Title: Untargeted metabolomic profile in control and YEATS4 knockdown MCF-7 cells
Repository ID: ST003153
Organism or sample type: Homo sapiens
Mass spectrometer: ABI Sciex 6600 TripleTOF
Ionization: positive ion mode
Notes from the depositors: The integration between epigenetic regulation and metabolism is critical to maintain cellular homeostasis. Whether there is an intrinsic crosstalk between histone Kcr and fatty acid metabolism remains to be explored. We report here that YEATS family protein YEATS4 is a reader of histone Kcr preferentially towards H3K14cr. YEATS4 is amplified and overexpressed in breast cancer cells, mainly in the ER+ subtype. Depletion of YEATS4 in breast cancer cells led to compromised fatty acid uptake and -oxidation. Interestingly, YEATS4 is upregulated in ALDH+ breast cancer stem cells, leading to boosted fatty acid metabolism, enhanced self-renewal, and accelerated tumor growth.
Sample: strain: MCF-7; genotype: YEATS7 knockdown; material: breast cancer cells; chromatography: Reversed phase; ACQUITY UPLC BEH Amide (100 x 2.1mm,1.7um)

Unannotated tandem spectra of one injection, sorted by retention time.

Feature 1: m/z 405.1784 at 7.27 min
(102.058, 100)
(84.045, 75)
(97.033, 50)
(129.071, 50)
(175.119, 50)
(212.098, 50)
(241.085, 50)
(259.095, 50)
(290.146, 50)
(373.135, 50)
(387.164, 50)
(388.213, 50)
(67.051, 25)
(72.081, 25)
(92.984, 25)
(103.897, 25)
(107.083, 25)
(130.053, 25)
(148.068, 25)
(167.084, 25)
(178.109, 25)
(179.056, 25)

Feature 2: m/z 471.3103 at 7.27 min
(72.083, 100)
(84.047, 60)
(208.071, 60)
(225.098, 60)
(97.029, 40)
(273.124, 40)
(291.128, 40)
(453.192, 40)
(70.072, 20)
(112.053, 20)
(126.058, 20)
(127.085, 20)
(130.055, 20)
(138.820, 20)
(145.025, 20)
(147.080, 20)
(156.080, 20)
(162.094, 20)
(169.143, 20)
(184.059, 20)
(193.102, 20)
(202.862, 20)

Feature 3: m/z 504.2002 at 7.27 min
(504.201, 100)
(289.094, 26)
(136.066, 16)
(389.166, 16)
(97.031, 11)
(358.133, 11)
(67.960, 5)
(78.932, 5)
(94.896, 5)
(99.990, 5)
(115.079, 5)
(126.058, 5)
(128.074, 5)
(144.862, 5)
(145.045, 5)
(155.088, 5)
(175.021, 5)
(187.894, 5)
(199.122, 5)
(213.088, 5)
(214.053, 5)
(229.130, 5)

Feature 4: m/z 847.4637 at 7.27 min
(847.465, 100)
(504.191, 3)
(86.098, 2)
(162.006, 1)
(178.107, 1)
(299.297, 1)
(306.736, 1)
(321.297, 1)
(326.035, 1)
(357.891, 1)
(389.157, 1)
(413.894, 1)
(431.851, 1)
(468.980, 1)
(542.276, 1)
(545.924, 1)
(597.296, 1)
(598.299, 1)
(627.707, 1)
(702.879, 1)
(734.986, 1)
(744.021, 1)

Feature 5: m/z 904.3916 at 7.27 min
(451.216, 100)
(847.457, 93)
(904.403, 49)
(657.275, 43)
(248.129, 39)
(613.280, 34)
(454.171, 20)
(204.092, 10)
(292.112, 10)
(366.140, 10)
(433.219, 10)
(644.093, 10)
(834.513, 10)
(847.780, 10)
(111.923, 5)
(113.130, 5)
(224.937, 5)
(225.752, 5)
(245.099, 5)
(253.938, 5)
(271.066, 5)
(274.101, 5)

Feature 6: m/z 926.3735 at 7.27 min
(926.377, 100)
(451.222, 8)
(635.261, 8)
(904.403, 8)
(904.910, 8)
(64.061, 4)
(75.103, 4)
(105.955, 4)
(109.873, 4)
(111.969, 4)
(219.957, 4)
(233.297, 4)
(245.973, 4)
(248.136, 4)
(298.133, 4)
(301.350, 4)
(311.019, 4)
(348.703, 4)
(350.190, 4)
(362.823, 4)
(366.094, 4)
(410.840, 4)

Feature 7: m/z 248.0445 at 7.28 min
(72.082, 100)
(70.070, 6)
(136.066, 6)
(137.072, 6)
(57.059, 4)
(71.069, 4)
(97.037, 4)
(149.072, 4)
(150.078, 4)

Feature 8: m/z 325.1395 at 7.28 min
(97.030, 100)
(112.052, 68)
(113.057, 61)
(72.082, 39)
(156.080, 17)
(110.073, 12)
(170.064, 11)
(69.033, 5)
(98.036, 5)

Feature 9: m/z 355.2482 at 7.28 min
(84.083, 100)
(156.083, 30)
(204.040, 22)
(72.083, 15)
(112.053, 15)
(113.058, 15)
(130.060, 15)
(43.995, 7)
(70.069, 7)
(88.078, 7)
(95.028, 7)
(97.042, 7)
(118.926, 7)
(123.052, 7)
(124.022, 7)
(155.082, 7)
(161.047, 7)
(163.043, 7)
(170.053, 7)
(181.066, 7)
(209.031, 7)
(213.110, 7)

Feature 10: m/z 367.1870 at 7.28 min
(153.067, 100)
(187.112, 100)
(97.030, 50)
(110.094, 50)
(128.078, 50)
(176.155, 50)
(244.167, 50)
(253.119, 50)
(367.189, 50)
(75.892, 25)
(82.045, 25)
(83.059, 25)
(134.034, 25)
(141.103, 25)
(145.111, 25)
(149.045, 25)
(151.031, 25)
(152.067, 25)
(154.064, 25)
(155.094, 25)
(156.013, 25)
(169.078, 25)

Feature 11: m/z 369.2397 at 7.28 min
(112.053, 100)
(70.067, 32)
(213.129, 24)
(352.208, 24)
(157.114, 16)
(237.140, 16)
(310.179, 16)
(351.227, 16)
(53.038, 8)
(58.893, 8)
(59.903, 8)
(66.070, 8)
(84.025, 8)
(97.030, 8)
(113.060, 8)
(128.081, 8)
(134.034, 8)
(137.173, 8)
(164.012, 8)
(170.002, 8)
(172.953, 8)
(175.121, 8)

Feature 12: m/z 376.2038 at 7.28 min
(112.055, 100)
(147.116, 100)
(261.176, 100)
(84.083, 50)
(97.026, 50)
(97.997, 50)
(109.149, 50)
(111.075, 50)
(129.111, 50)
(145.060, 50)
(153.010, 50)
(158.091, 50)
(163.052, 50)
(173.055, 50)
(202.123, 50)
(204.134, 50)
(215.128, 50)
(226.119, 50)
(228.063, 50)
(232.928, 50)
(254.155, 50)
(256.950, 50)

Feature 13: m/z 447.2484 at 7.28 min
(112.050, 100)
(430.214, 60)
(97.033, 40)
(140.814, 40)
(259.147, 40)
(376.209, 40)
(51.991, 20)
(70.070, 20)
(71.084, 20)
(73.084, 20)
(83.889, 20)
(102.058, 20)
(104.052, 20)
(116.024, 20)
(129.109, 20)
(130.145, 20)
(145.042, 20)
(149.027, 20)
(157.107, 20)
(170.031, 20)
(175.125, 20)
(181.106, 20)

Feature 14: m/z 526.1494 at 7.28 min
(305.040, 100)
(211.027, 75)
(397.098, 75)
(451.126, 75)
(97.033, 50)
(177.042, 50)
(185.113, 50)
(231.057, 50)
(235.024, 50)
(265.035, 50)
(304.218, 50)
(322.063, 50)
(406.088, 50)
(434.076, 50)
(526.155, 50)
(170.055, 25)
(187.151, 25)
(204.034, 25)
(219.043, 25)
(224.051, 25)
(227.067, 25)
(229.092, 25)

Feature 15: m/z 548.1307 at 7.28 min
(419.093, 100)
(50.955, 25)
(61.886, 25)
(89.061, 25)
(97.024, 25)
(112.062, 25)
(144.050, 25)
(152.057, 25)
(161.009, 25)
(184.072, 25)
(204.058, 25)
(210.227, 25)
(212.069, 25)
(231.055, 25)
(243.057, 25)
(265.033, 25)
(292.050, 25)
(300.131, 25)
(305.030, 25)
(313.953, 25)
(314.249, 25)
(316.061, 25)

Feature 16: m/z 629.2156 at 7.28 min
(629.221, 100)
(238.082, 31)
(305.011, 31)
(369.044, 31)
(482.034, 31)
(48.903, 16)
(78.051, 16)
(86.095, 16)
(98.948, 16)
(195.052, 16)
(210.792, 16)
(215.152, 16)
(230.246, 16)
(239.818, 16)
(248.166, 16)
(261.135, 16)
(335.306, 16)
(342.090, 16)
(346.073, 16)
(347.041, 16)
(374.937, 16)
(391.792, 16)

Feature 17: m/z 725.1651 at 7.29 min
(184.080, 100)
(386.058, 56)
(159.096, 20)
(362.074, 20)
(145.077, 10)
(153.067, 10)
(165.998, 10)
(174.044, 10)
(179.058, 10)
(192.936, 10)
(197.815, 10)
(197.932, 10)
(235.011, 10)
(251.166, 10)
(255.055, 10)
(255.787, 10)
(268.863, 10)
(346.269, 10)
(357.290, 10)
(367.916, 10)
(369.006, 10)
(389.690, 10)

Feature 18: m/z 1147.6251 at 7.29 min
(1147.618, 100)
(184.072, 24)
(852.331, 24)
(955.496, 24)
(199.880, 12)
(204.086, 12)
(220.130, 12)
(223.078, 12)
(292.198, 12)
(314.932, 12)
(340.898, 12)
(364.799, 12)
(366.029, 12)
(376.907, 12)
(386.061, 12)
(402.074, 12)
(405.669, 12)
(416.390, 12)
(433.216, 12)
(446.277, 12)
(450.527, 12)
(456.416, 12)

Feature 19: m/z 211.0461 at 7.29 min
(165.110, 100)
(108.046, 67)
(68.051, 33)
(81.036, 33)
(96.083, 33)
(99.120, 33)
(107.066, 33)
(113.117, 33)
(140.113, 33)
(155.109, 33)
(158.914, 33)
(165.000, 33)
(201.992, 33)
(146.884, 29)
(147.119, 29)
(150.119, 29)
(150.990, 29)
(151.125, 29)
(159.146, 29)
(161.040, 29)
(161.936, 29)
(162.819, 29)

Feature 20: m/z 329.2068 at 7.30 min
(175.125, 100)
(70.067, 94)
(127.089, 68)
(329.207, 52)
(155.088, 32)
(312.180, 24)
(158.097, 21)
(215.124, 19)
(255.149, 19)
(98.988, 18)
(116.071, 14)
(114.105, 14)
(60.058, 13)
(112.088, 11)
(140.083, 8)
(130.101, 7)
(152.088, 7)
(115.089, 7)
(100.053, 7)
(212.149, 5)
(250.181, 5)
(293.182, 5)

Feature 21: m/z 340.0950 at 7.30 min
(131.049, 100)
(181.066, 43)
(155.088, 40)
(130.050, 31)
(84.046, 28)
(199.078, 27)
(85.042, 20)
(193.039, 16)
(123.056, 14)
(113.042, 14)
(196.960, 14)
(256.106, 14)
(76.041, 10)
(145.069, 9)
(136.938, 7)
(153.073, 6)
(136.067, 6)
(44.050, 6)
(99.059, 6)
(156.071, 6)
(211.039, 6)
(257.108, 6)

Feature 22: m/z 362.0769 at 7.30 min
(131.047, 100)
(221.063, 100)
(193.031, 80)
(195.081, 80)
(296.101, 80)
(85.043, 60)
(152.040, 60)
(167.052, 60)
(87.055, 40)
(113.039, 40)
(123.060, 40)
(129.108, 40)
(130.055, 40)
(136.069, 40)
(147.088, 40)
(155.089, 40)
(177.068, 40)
(181.062, 40)
(199.086, 40)
(223.076, 40)
(247.983, 40)
(248.736, 40)

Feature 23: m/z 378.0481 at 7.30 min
(70.066, 100)
(122.076, 100)
(127.053, 67)
(136.066, 67)
(156.048, 67)
(221.053, 67)
(223.135, 67)
(312.058, 67)
(81.045, 33)
(97.030, 33)
(102.059, 33)
(110.079, 33)
(111.034, 33)
(112.055, 33)
(120.071, 33)
(123.078, 33)
(126.041, 33)
(129.068, 33)
(135.079, 33)
(137.064, 33)
(145.993, 33)
(150.079, 33)

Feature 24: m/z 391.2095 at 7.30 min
(391.206, 100)
(149.029, 64)
(262.158, 61)
(227.122, 37)
(287.147, 26)
(244.151, 16)
(110.072, 12)
(60.044, 8)
(70.066, 8)
(71.092, 8)
(84.046, 8)
(113.073, 8)
(115.089, 8)
(130.060, 8)
(133.061, 8)
(175.128, 8)
(185.097, 8)
(212.112, 8)
(232.146, 8)
(241.148, 8)
(245.138, 8)
(304.167, 8)

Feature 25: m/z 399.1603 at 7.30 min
(250.103, 100)
(136.064, 67)
(102.056, 39)
(97.030, 35)
(298.114, 10)
(72.083, 8)
(56.050, 6)
(61.010, 6)
(84.044, 6)
(145.037, 6)
(163.045, 6)
(264.098, 6)
(69.032, 4)
(70.066, 4)
(100.081, 4)
(149.945, 4)
(227.120, 4)
(262.160, 4)
(287.140, 4)
(340.929, 4)
(391.220, 4)

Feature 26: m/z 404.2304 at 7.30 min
(250.110, 100)
(386.210, 100)
(97.029, 67)
(129.113, 67)
(130.095, 67)
(157.101, 67)
(212.108, 67)
(240.108, 67)
(272.024, 67)
(387.183, 67)
(40.965, 33)
(71.013, 33)
(72.081, 33)
(84.083, 33)
(102.059, 33)
(110.075, 33)
(112.085, 33)
(120.009, 33)
(136.059, 33)
(147.112, 33)
(152.944, 33)
(213.096, 33)

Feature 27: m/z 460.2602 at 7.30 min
(460.262, 100)
(70.068, 50)
(305.013, 50)
(372.353, 50)
(373.219, 50)
(402.040, 50)
(43.910, 25)
(96.928, 25)
(109.033, 25)
(129.106, 25)
(133.990, 25)
(136.069, 25)
(145.062, 25)
(180.050, 25)
(185.101, 25)
(195.081, 25)
(213.108, 25)
(228.061, 25)
(231.047, 25)
(240.114, 25)
(248.102, 25)
(256.887, 25)

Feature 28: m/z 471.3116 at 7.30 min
(72.082, 100)
(471.308, 72)
(225.098, 36)
(208.071, 27)
(84.083, 18)
(129.106, 18)
(227.109, 18)
(273.113, 18)
(372.248, 18)
(374.175, 18)
(71.057, 9)
(97.034, 9)
(102.061, 9)
(130.047, 9)
(136.066, 9)
(147.076, 9)
(159.079, 9)
(176.069, 9)
(180.058, 9)
(181.108, 9)
(192.039, 9)
(193.193, 9)

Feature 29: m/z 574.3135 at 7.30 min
(402.026, 100)
(454.299, 100)
(471.195, 100)
(471.326, 100)
(514.056, 100)
(556.227, 100)
(69.102, 50)
(70.066, 50)
(98.021, 50)
(145.077, 50)
(158.022, 50)
(173.137, 50)
(181.111, 50)
(186.060, 50)
(201.130, 50)
(202.134, 50)
(212.112, 50)
(225.195, 50)
(226.096, 50)
(244.132, 50)
(257.063, 50)
(261.282, 50)

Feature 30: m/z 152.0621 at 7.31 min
(135.038, 100)
(106.070, 37)
(110.038, 37)
(94.899, 15)
(107.085, 15)
(40.927, 7)
(50.030, 7)
(55.032, 7)
(70.088, 7)
(77.010, 7)
(78.986, 7)
(92.050, 7)
(96.982, 7)
(114.105, 7)
(122.103, 7)
(128.004, 7)
(42.982, 6)
(43.985, 6)
(45.033, 6)
(61.993, 6)
(63.015, 6)
(65.038, 6)

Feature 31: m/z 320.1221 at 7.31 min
(145.957, 100)
(130.050, 75)
(191.965, 75)
(70.030, 50)
(84.048, 50)
(99.059, 50)
(127.055, 50)
(145.060, 50)
(148.068, 50)
(170.051, 50)
(177.954, 50)
(199.078, 50)
(217.988, 50)
(256.903, 50)
(87.954, 25)
(102.056, 25)
(102.916, 25)
(110.042, 25)
(111.062, 25)
(117.067, 25)
(123.906, 25)
(128.042, 25)

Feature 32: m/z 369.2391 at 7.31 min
(152.062, 100)
(135.036, 9)
(369.236, 6)
(112.053, 5)

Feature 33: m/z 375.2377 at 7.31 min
(375.234, 100)
(130.092, 26)
(84.081, 19)
(70.067, 13)
(102.056, 13)
(115.085, 13)
(163.083, 13)
(187.078, 13)
(203.158, 13)
(330.138, 13)
(358.196, 13)
(46.065, 6)
(72.082, 6)
(84.986, 6)
(116.046, 6)
(124.045, 6)
(127.058, 6)
(129.101, 6)
(133.102, 6)
(136.077, 6)
(139.009, 6)
(145.072, 6)

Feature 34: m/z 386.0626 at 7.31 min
(174.042, 100)
(119.013, 58)
(120.969, 54)
(235.000, 14)
(152.064, 5)
(195.079, 5)
(206.121, 5)
(306.099, 5)
(368.103, 5)
(375.250, 5)

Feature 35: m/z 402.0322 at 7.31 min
(174.044, 100)
(112.052, 60)
(190.021, 60)
(120.970, 40)
(136.071, 40)
(142.028, 40)
(195.120, 40)
(266.132, 40)
(283.146, 40)
(287.988, 40)
(341.023, 40)
(365.994, 40)
(49.060, 20)
(53.017, 20)
(127.039, 20)
(130.060, 20)
(134.050, 20)
(141.068, 20)
(148.844, 20)
(157.911, 20)
(159.075, 20)
(167.848, 20)

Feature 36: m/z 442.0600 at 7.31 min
(152.059, 100)
(97.031, 13)
(136.067, 6)
(230.046, 6)
(274.105, 6)
(341.236, 6)

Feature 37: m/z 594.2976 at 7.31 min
(594.291, 100)
(479.277, 15)
(152.066, 8)
(391.198, 8)
(134.146, 4)
(200.170, 4)
(211.998, 4)
(219.834, 4)
(262.103, 4)
(276.187, 4)
(282.728, 4)
(317.745, 4)
(326.106, 4)
(330.358, 4)
(341.197, 4)
(351.241, 4)
(359.701, 4)
(371.784, 4)
(372.118, 4)
(385.192, 4)
(415.941, 4)
(434.405, 4)

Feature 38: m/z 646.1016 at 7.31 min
(386.061, 100)
(594.291, 23)
(646.107, 14)
(174.046, 9)
(442.976, 9)
(63.884, 5)
(70.068, 5)
(99.894, 5)
(119.007, 5)
(120.066, 5)
(136.071, 5)
(294.150, 5)
(309.311, 5)
(314.185, 5)
(364.077, 5)
(385.264, 5)
(392.778, 5)
(418.343, 5)
(439.281, 5)
(443.201, 5)
(447.267, 5)
(448.498, 5)

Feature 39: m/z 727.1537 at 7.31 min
(364.080, 100)
(152.059, 41)
(386.053, 20)
(646.328, 12)
(727.155, 12)
(156.027, 8)
(318.258, 8)
(356.119, 8)
(477.504, 8)
(576.096, 8)
(642.254, 8)

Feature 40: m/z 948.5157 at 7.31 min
(948.511, 100)
(364.077, 3)
(200.186, 2)
(451.903, 2)
(454.174, 2)
(191.086, 1)
(203.966, 1)
(228.913, 1)
(247.028, 1)
(248.125, 1)
(258.957, 1)
(261.803, 1)
(264.093, 1)
(274.254, 1)
(278.828, 1)
(314.803, 1)
(328.389, 1)
(343.316, 1)
(357.946, 1)
(448.936, 1)
(452.914, 1)
(488.499, 1)

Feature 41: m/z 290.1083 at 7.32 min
(72.082, 100)
(93.036, 65)
(219.016, 60)
(121.029, 48)
(70.067, 36)
(191.021, 36)
(84.048, 24)
(97.034, 24)
(98.987, 24)
(129.069, 24)
(139.041, 24)
(141.000, 24)
(170.068, 24)
(197.065, 24)
(215.059, 24)
(47.900, 12)
(60.042, 12)
(65.041, 12)
(76.046, 12)
(83.049, 12)
(85.030, 12)
(94.989, 12)

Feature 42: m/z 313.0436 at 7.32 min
(91.057, 100)
(120.972, 67)
(164.070, 67)
(233.078, 67)
(295.035, 67)
(299.153, 67)
(60.044, 33)
(72.080, 33)
(95.045, 33)
(106.041, 33)
(111.056, 33)
(149.038, 33)
(153.059, 33)
(156.081, 33)
(162.981, 33)
(166.830, 33)
(169.189, 33)
(185.078, 33)
(197.157, 33)
(215.066, 33)
(235.086, 33)
(252.286, 33)

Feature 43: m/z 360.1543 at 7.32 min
(70.064, 100)
(199.116, 27)
(245.090, 20)
(134.006, 8)
(227.071, 8)
(360.159, 8)

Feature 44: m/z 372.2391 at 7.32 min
(70.064, 100)
(129.106, 100)
(46.064, 75)
(84.082, 75)
(244.145, 75)
(97.033, 50)
(123.058, 50)
(130.063, 50)
(147.073, 50)
(163.047, 50)
(226.166, 50)
(275.188, 50)
(100.030, 25)
(101.972, 25)
(119.883, 25)
(120.004, 25)
(134.029, 25)
(136.070, 25)
(158.056, 25)
(169.132, 25)
(199.120, 25)
(208.121, 25)

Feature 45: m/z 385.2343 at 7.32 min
(136.067, 100)
(134.035, 75)
(88.028, 50)
(112.055, 50)
(122.076, 50)
(56.029, 25)
(70.070, 25)
(72.081, 25)
(80.060, 25)
(99.043, 25)
(100.045, 25)
(102.068, 25)
(110.070, 25)
(120.972, 25)
(123.058, 25)
(129.106, 25)
(147.808, 25)
(153.006, 25)
(160.947, 25)
(163.049, 25)
(190.036, 25)
(195.091, 25)

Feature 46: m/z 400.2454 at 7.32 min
(400.247, 100)
(329.209, 71)
(251.100, 60)
(250.105, 49)
(136.062, 39)
(137.064, 31)
(110.072, 25)
(383.225, 25)
(97.031, 18)
(102.059, 18)
(155.089, 18)
(70.067, 12)
(72.084, 12)
(74.063, 12)
(98.040, 12)
(127.091, 12)
(175.126, 12)
(196.960, 12)
(225.104, 12)
(294.169, 12)
(299.010, 12)
(299.119, 12)

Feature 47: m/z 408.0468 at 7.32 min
(256.991, 100)
(142.957, 44)
(174.042, 44)
(208.107, 44)
(253.128, 44)
(149.027, 30)
(163.081, 30)
(180.108, 30)
(196.030, 30)
(214.139, 30)
(225.129, 30)
(235.110, 30)
(400.236, 30)
(42.031, 15)
(78.987, 15)
(102.055, 15)
(106.974, 15)
(110.070, 15)
(113.025, 15)
(116.109, 15)
(118.037, 15)
(124.941, 15)

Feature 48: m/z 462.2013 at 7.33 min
(341.025, 100)
(287.981, 59)
(134.052, 44)
(240.106, 44)
(311.140, 44)
(444.195, 44)
(73.046, 29)
(147.066, 29)
(205.089, 29)
(212.108, 29)
(241.093, 29)
(258.114, 29)
(402.037, 29)
(426.160, 29)
(429.104, 29)
(44.056, 15)
(70.068, 15)
(71.069, 15)
(76.038, 15)
(84.051, 15)
(91.899, 15)
(129.069, 15)

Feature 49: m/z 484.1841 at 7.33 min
(272.147, 100)
(424.022, 100)
(355.093, 80)
(157.115, 60)
(467.161, 60)
(152.062, 40)
(177.040, 40)
(227.122, 40)
(255.122, 40)
(309.979, 40)
(124.047, 20)
(140.015, 20)
(188.111, 20)
(199.074, 20)
(217.123, 20)
(231.051, 20)
(244.129, 20)
(247.100, 20)
(247.854, 20)
(257.712, 20)
(258.112, 20)
(258.871, 20)

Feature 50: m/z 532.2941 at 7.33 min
(532.291, 100)
(143.018, 33)
(129.103, 22)
(257.166, 22)
(404.201, 22)
(484.268, 22)
(55.019, 11)
(84.046, 11)
(86.091, 11)
(89.005, 11)
(100.007, 11)
(115.023, 11)
(136.067, 11)
(142.024, 11)
(176.080, 11)
(184.089, 11)
(185.086, 11)
(194.140, 11)
(194.926, 11)
(195.134, 11)
(196.193, 11)
(198.076, 11)

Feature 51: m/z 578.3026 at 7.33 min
(248.173, 100)
(323.065, 100)
(432.207, 100)
(532.314, 100)
(70.070, 50)
(72.082, 50)
(166.061, 50)
(201.086, 50)
(218.204, 50)
(249.124, 50)
(280.014, 50)
(370.260, 50)
(415.012, 50)
(421.822, 50)
(428.781, 50)
(435.228, 50)
(445.657, 50)
(465.153, 50)
(490.781, 50)
(542.239, 50)
(559.131, 50)
(560.241, 50)

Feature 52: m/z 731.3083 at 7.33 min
(731.309, 100)
(70.067, 27)
(368.046, 27)
(424.025, 27)
(512.454, 27)
(49.957, 14)
(108.041, 14)
(110.147, 14)
(115.924, 14)
(126.920, 14)
(141.105, 14)
(146.938, 14)
(169.065, 14)
(173.133, 14)
(182.835, 14)
(211.799, 14)
(252.949, 14)
(256.034, 14)
(262.078, 14)
(289.861, 14)
(310.333, 14)
(313.156, 14)

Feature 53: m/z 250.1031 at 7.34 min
(72.084, 100)
(168.105, 60)
(76.022, 40)
(136.067, 40)
(186.112, 40)
(41.970, 20)
(42.903, 20)
(55.056, 20)
(70.073, 20)
(74.028, 20)
(85.029, 20)
(95.063, 20)
(97.037, 20)
(98.090, 20)
(99.059, 20)
(135.048, 20)
(147.025, 20)
(156.013, 20)
(176.069, 20)
(205.073, 20)
(207.156, 20)
(214.117, 20)

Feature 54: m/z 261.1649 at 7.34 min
(98.985, 100)
(84.082, 67)
(85.030, 26)
(61.029, 21)
(69.037, 16)
(109.035, 16)
(129.109, 16)
(46.066, 11)
(97.031, 11)
(99.911, 11)
(110.066, 11)
(110.977, 11)
(127.039, 11)
(130.090, 11)
(44.909, 5)
(45.037, 5)
(52.934, 5)
(70.068, 5)
(71.013, 5)
(73.031, 5)
(81.039, 5)
(81.993, 5)

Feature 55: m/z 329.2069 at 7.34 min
(70.068, 100)
(127.091, 89)
(175.125, 74)
(329.204, 64)
(98.986, 32)
(155.086, 28)
(158.095, 23)
(255.151, 21)
(215.123, 21)
(312.180, 19)
(114.105, 16)
(112.089, 16)
(116.073, 15)
(60.058, 15)
(115.089, 10)
(130.105, 7)
(152.088, 7)
(276.161, 7)
(100.052, 6)
(140.088, 6)
(185.107, 6)
(198.092, 6)

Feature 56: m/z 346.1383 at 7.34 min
(70.068, 100)
(134.036, 74)
(120.970, 18)
(98.989, 17)
(175.123, 17)
(127.092, 14)
(329.199, 14)
(119.013, 10)
(136.064, 10)
(185.093, 10)
(266.082, 10)
(312.175, 10)
(73.087, 7)
(112.047, 7)
(152.094, 7)
(158.091, 7)
(169.110, 7)
(175.000, 7)
(177.064, 7)
(212.153, 7)
(215.119, 7)
(235.003, 7)

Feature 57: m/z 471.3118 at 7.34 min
(72.083, 100)
(273.113, 15)
(70.066, 11)
(225.108, 11)
(208.071, 8)
(226.157, 8)
(255.106, 8)
(257.092, 8)
(291.143, 8)
(325.233, 8)
(372.237, 8)
(435.137, 8)

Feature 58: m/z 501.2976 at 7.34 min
(72.084, 100)
(227.073, 100)
(227.234, 100)
(403.024, 100)
(471.317, 100)
(484.284, 100)
(52.003, 50)
(72.971, 50)
(85.047, 50)
(112.040, 50)
(113.057, 50)
(136.064, 50)
(137.107, 50)
(162.047, 50)
(179.082, 50)
(211.996, 50)
(216.184, 50)
(225.087, 50)
(232.973, 50)
(240.097, 50)
(255.807, 50)
(258.887, 50)

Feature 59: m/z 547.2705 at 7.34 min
(547.265, 100)
(184.083, 3)
(223.088, 3)
(337.133, 3)
(373.173, 3)
(158.093, 2)
(175.132, 2)
(244.101, 2)
(355.131, 2)
(501.179, 2)
(501.308, 2)
(517.260, 2)
(529.102, 2)
(545.576, 2)
(152.066, 1)
(163.148, 1)
(170.846, 1)
(181.191, 1)
(185.920, 1)
(186.041, 1)
(229.215, 1)
(230.763, 1)

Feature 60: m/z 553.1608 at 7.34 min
(553.156, 100)
(547.271, 97)
(258.064, 27)
(305.035, 27)
(380.073, 27)
(455.126, 27)
(235.031, 18)
(277.061, 18)
(352.070, 18)
(355.086, 18)
(384.034, 18)
(453.129, 18)
(496.095, 18)
(535.295, 18)
(536.160, 18)
(203.777, 9)
(204.987, 9)
(209.055, 9)
(223.086, 9)
(224.072, 9)
(242.238, 9)
(244.101, 9)

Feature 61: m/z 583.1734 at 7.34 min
(454.120, 100)
(508.127, 75)
(231.047, 46)
(307.061, 40)
(379.090, 35)
(436.108, 30)
(211.023, 28)
(355.080, 23)
(491.108, 17)
(362.061, 17)
(235.026, 16)
(276.077, 16)
(280.059, 16)
(340.079, 16)
(484.129, 16)
(177.038, 13)
(265.044, 13)
(391.084, 13)
(437.092, 13)
(565.165, 13)
(169.068, 10)
(199.086, 10)

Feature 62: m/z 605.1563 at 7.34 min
(605.153, 100)
(476.104, 21)
(583.181, 16)
(543.123, 9)
(332.059, 6)
(362.061, 6)
(454.132, 6)
(508.143, 6)
(547.814, 6)
(569.762, 6)
(583.314, 6)
(587.125, 6)
(42.006, 3)
(161.958, 3)
(211.041, 3)
(278.098, 3)
(283.049, 3)
(287.812, 3)
(296.055, 3)
(301.055, 3)
(307.068, 3)
(325.071, 3)

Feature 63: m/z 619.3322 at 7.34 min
(605.142, 100)
(310.162, 40)
(79.968, 20)
(86.096, 20)
(112.073, 20)
(116.957, 20)
(131.070, 20)
(156.064, 20)
(201.128, 20)
(217.832, 20)
(223.080, 20)
(230.921, 20)
(251.146, 20)
(258.076, 20)
(276.238, 20)
(281.795, 20)
(287.192, 20)
(298.340, 20)
(326.197, 20)
(332.030, 20)
(349.943, 20)
(391.206, 20)
